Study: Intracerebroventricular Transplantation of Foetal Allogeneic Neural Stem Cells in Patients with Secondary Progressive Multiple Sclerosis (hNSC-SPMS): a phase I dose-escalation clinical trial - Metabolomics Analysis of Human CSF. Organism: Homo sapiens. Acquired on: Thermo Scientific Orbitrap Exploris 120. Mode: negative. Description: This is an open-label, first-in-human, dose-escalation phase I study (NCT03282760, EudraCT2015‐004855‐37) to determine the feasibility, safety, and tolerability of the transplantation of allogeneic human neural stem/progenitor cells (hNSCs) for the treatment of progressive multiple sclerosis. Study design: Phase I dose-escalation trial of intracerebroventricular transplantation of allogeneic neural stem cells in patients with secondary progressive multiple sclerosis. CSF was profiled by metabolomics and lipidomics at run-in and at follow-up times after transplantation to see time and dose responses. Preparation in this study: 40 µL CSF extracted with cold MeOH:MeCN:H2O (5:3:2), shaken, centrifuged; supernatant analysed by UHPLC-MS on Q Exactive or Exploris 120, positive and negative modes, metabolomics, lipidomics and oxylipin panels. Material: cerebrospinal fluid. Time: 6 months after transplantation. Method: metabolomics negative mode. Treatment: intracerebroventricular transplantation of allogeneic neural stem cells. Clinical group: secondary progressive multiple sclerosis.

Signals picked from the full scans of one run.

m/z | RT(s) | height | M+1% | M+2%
120.0316 | 37 | 3.3e5 | - | -
146.0459 | 37 | 3.0e5 | - | -
302.0994 | 37 | 1.6e5 | - | -
98.9669 | 37 | 1.6e5 | - | -
355.0881 | 37 | 1.5e5 | - | -
344.0753 | 37 | 1.4e5 | - | -
275.1079 | 37 | 1.3e5 | - | -
210.0286 | 37 | 1.2e5 | - | -
123.9493 | 37 | 1.1e5 | - | -
835.0110 | 37 | 9.6e4 | 102 | -
660.6628 | 37 | 9.5e4 | - | -
766.0031 | 37 | 9.1e4 | - | -
182.8977 | 37 | 7.8e4 | - | -
676.9985 | 37 | 7.5e4 | - | -
594.1442 | 37 | 7.0e4 | - | -
284.9123 | 38 | 7.3e5 | 11 | -
193.0352 | 38 | 4.0e5 | - | -
132.9368 | 38 | 2.9e5 | - | -
169.8316 | 38 | 2.2e5 | - | -
840.0040 | 38 | 1.9e5 | - | -
197.8080 | 38 | 1.9e5 | - | -
254.0783 | 38 | 1.8e5 | - | -
189.0404 | 38 | 1.4e5 | - | -
132.0303 | 38 | 1.3e5 | - | -
640.3328 | 38 | 1.2e5 | - | -
221.0125 | 38 | 1.2e5 | - | -
261.0286 | 38 | 1.2e5 | - | -
873.3424 | 38 | 1.2e5 | - | -
784.3365 | 38 | 1.1e5 | - | -
719.1490 | 38 | 1.1e5 | - | -
245.1144 | 38 | 1.1e5 | - | -
551.9937 | 38 | 9.6e4 | - | -
252.0184 | 38 | 8.8e4 | - | -
236.0234 | 38 | 8.1e4 | - | -
199.0192 | 38 | 7.4e4 | - | -
649.1270 | 38 | 6.4e4 | - | -
241.0119 | 38 | 5.4e5 | - | -
333.0593 | 38 | 3.7e5 | - | -
178.9051 | 38 | 3.4e5 | - | -
498.0927 | 38 | 3.3e5 | - | -
116.9286 | 38 | 2.3e5 | - | -
88.9880 | 38 | 2.3e5 | - | -
231.0987 | 38 | 2.2e5 | - | -
197.0222 | 38 | 1.8e5 | - | -
482.1613 | 38 | 1.8e5 | 44 | -
695.9981 | 38 | 1.6e5 | - | -
209.0303 | 38 | 1.3e5 | - | -
211.0013 | 38 | 1.2e5 | - | -
283.9193 | 38 | 1.1e5 | - | -
785.6694 | 38 | 8.5e4 | - | -
697.9953 | 38 | 8.5e4 | - | -
330.4813 | 38 | 8.4e4 | - | -
632.2043 | 38 | 7.4e4 | - | -
801.3389 | 38 | 6.5e4 | - | -
274.1045 | 38 | 1.1e6 | - | -
171.0064 | 38 | 1.0e6 | - | -
267.0722 | 38 | 5.8e5 | - | -
96.9698 | 38 | 4.7e5 | - | -
645.1306 | 38 | 3.3e5 | 55 | 61
193.9789 | 38 | 2.5e5 | - | -
230.0670 | 38 | 2.4e5 | - | -
248.0235 | 38 | 1.9e5 | - | -
695.3330 | 38 | 1.8e5 | - | -
462.9892 | 38 | 1.4e5 | - | -
802.0048 | 38 | 1.3e5 | - | -
497.6592 | 38 | 1.1e5 | - | -
236.0677 | 38 | 1.1e5 | - | -
304.9410 | 38 | 1.0e5 | - | -
918.0106 | 38 | 9.1e4 | - | -
275.1250 | 38 | 9.0e4 | - | -
328.4843 | 38 | 8.7e4 | - | -
349.0550 | 38 | 7.8e4 | - | -
517.3233 | 38 | 7.8e4 | - | -
573.1086 | 38 | 3.8e5 | 41 | -
365.2464 | 38 | 2.7e5 | 25 | 35
290.0881 | 38 | 2.3e5 | - | -
396.1148 | 38 | 2.0e5 | - | -
259.0130 | 38 | 1.9e5 | - | -
785.0023 | 38 | 1.9e5 | - | -
225.0616 | 38 | 1.6e5 | - | -
288.7784 | 38 | 1.4e5 | 62 | -
204.0336 | 38 | 1.4e5 | - | -
783.6712 | 38 | 1.3e5 | - | -
782.3405 | 38 | 1.3e5 | - | -
199.8051 | 38 | 1.1e5 | - | -
838.5062 | 38 | 1.0e5 | 109 | -
354.9857 | 38 | 9.7e4 | - | -
766.6710 | 38 | 9.3e4 | - | -
658.6656 | 38 | 8.3e4 | - | -
489.4911 | 38 | 8.3e4 | - | -
105.0194 | 39 | 1.1e6 | - | -
149.0456 | 39 | 4.8e5 | - | -
142.9729 | 39 | 4.7e5 | - | -
140.9759 | 39 | 4.6e5 | - | -
70.9461 | 39 | 4.5e5 | - | -
72.9431 | 39 | 3.3e5 | - | -
195.9760 | 39 | 3.2e5 | - | -
170.8294 | 39 | 3.2e5 | - | -
87.9726 | 39 | 2.7e5 | - | -
89.9697 | 39 | 2.4e5 | - | -
